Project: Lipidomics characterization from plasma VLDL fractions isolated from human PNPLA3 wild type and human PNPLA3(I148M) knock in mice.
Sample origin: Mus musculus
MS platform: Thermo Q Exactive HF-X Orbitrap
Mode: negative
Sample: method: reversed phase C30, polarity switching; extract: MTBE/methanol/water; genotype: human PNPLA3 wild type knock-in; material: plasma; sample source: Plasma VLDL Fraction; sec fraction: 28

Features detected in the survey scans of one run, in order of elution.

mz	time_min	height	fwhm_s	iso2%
521.9144	21.65	1.8e5	30	-
250.1595	21.65	1.1e5	15	-
247.7955	21.65	9.6e4	5	-
426.9854	21.67	8.6e4	7	-
219.0983	21.67	8.6e4	45	-
737.5809	21.67	8.4e4	21	-
625.5770	21.70	1.1e5	27	-
468.9421	21.71	2.6e5	27	-
569.5141	21.71	2.0e5	25	-
471.4046	21.71	1.5e5	25	-
249.1192	21.71	1.2e5	11	-
506.8730	21.71	1.1e5	27	-
239.1293	21.71	9.4e4	7	-
582.8812	21.71	7.8e4	7	-
290.1110	21.71	7.4e4	7	-
505.9037	21.71	7.2e4	12	-
554.8740	21.72	2.2e5	26	-
314.1088	21.72	1.8e5	11	-
278.1109	21.72	1.4e5	27	-
213.0989	21.72	1.3e5	9	-
399.1502	21.72	1.3e5	8	-
357.2305	21.72	1.2e5	5	-
307.1091	21.72	1.2e5	14	-
385.1346	21.72	1.2e5	13	-
208.0725	21.72	9.2e4	8	-
719.5868	21.72	9.0e4	16	-
520.8900	21.72	8.5e4	8	-
374.9071	21.74	3.3e5	7	-
378.9188	21.74	3.0e5	6	-
442.8946	21.74	3.0e5	8	-
212.9876	21.74	2.7e5	6	-
357.1529	21.74	2.6e5	9	-
346.9975	21.74	2.4e5	7	-
467.9481	21.74	2.4e5	7	-
413.0908	21.74	2.4e5	11	-
709.6473	21.74	2.2e5	10	-
321.9444	21.74	2.1e5	6	-
294.9531	21.74	1.8e5	5	-
595.5686	21.74	1.7e5	6	-
362.9415	21.74	1.6e5	4	-
489.9304	21.74	1.5e5	6	-
444.8920	21.74	1.5e5	4	-
636.6398	21.74	1.4e5	6	-
286.0272	21.74	1.4e5	12	-
402.9853	21.74	1.4e5	6	-
331.1129	21.74	1.4e5	12	-
400.9097	21.74	1.3e5	7	-
389.9316	21.74	1.3e5	4	-
265.9509	21.74	1.3e5	7	-
401.9261	21.74	1.2e5	7	-
336.9420	21.74	1.1e5	4	-
229.0498	21.74	1.1e5	9	-
267.0104	21.74	1.1e5	8	-
427.1065	21.74	1.0e5	11	-
400.1089	21.74	9.6e4	9	-
727.6004	21.74	9.0e4	14	-
341.1583	21.74	8.5e4	18	-
747.6178	21.75	3.5e5	16	-
607.6042	21.75	3.1e5	7	-
425.4006	21.75	3.0e5	10	-
701.5854	21.75	2.9e5	8	-
537.5258	21.75	2.8e5	6	-
287.0697	21.75	2.8e5	8	-
495.4790	21.75	2.7e5	11	-
310.9313	21.75	2.7e5	6	-
565.5572	21.75	2.7e5	6	-
333.9384	21.75	2.6e5	5	-
593.5887	21.75	2.5e5	8	-
731.6239	21.75	2.4e5	9	-
649.6513	21.75	2.3e5	5	-
428.1016	21.75	1.9e5	9	-
679.6620	21.75	1.9e5	8	-
396.8913	21.75	1.8e5	9	-
535.9353	21.75	1.7e5	5	-
623.5994	21.75	1.7e5	8	-
308.9163	21.75	1.6e5	5	-
736.5862	21.75	1.6e5	23	-
279.0097	21.75	1.5e5	12	-
522.9113	21.75	1.5e5	5	-
343.9260	21.75	1.5e5	5	-
567.5365	21.75	1.5e5	7	-
253.0890	21.75	1.4e5	13	-
510.4978	21.75	1.4e5	9	-
327.0927	21.75	1.4e5	4	-
402.8856	21.75	1.4e5	5	-
539.5053	21.75	1.3e5	5	-
514.8939	21.75	1.3e5	10	-
266.0751	21.75	1.2e5	11	-
404.9295	21.75	1.2e5	9	-
435.8942	21.75	1.1e5	3	-
238.0081	21.75	1.1e5	10	-
492.8556	21.75	1.0e5	15	-
315.1425	21.75	1.0e5	11	-
454.4354	21.75	9.5e4	19	-
494.8528	21.75	8.8e4	14	-
238.9317	21.77	2.7e5	8	-
579.5727	21.77	2.4e5	9	-
421.9423	21.77	1.9e5	8	-
202.9287	21.77	1.8e5	6	-
852.9648	21.77	1.7e5	28	-
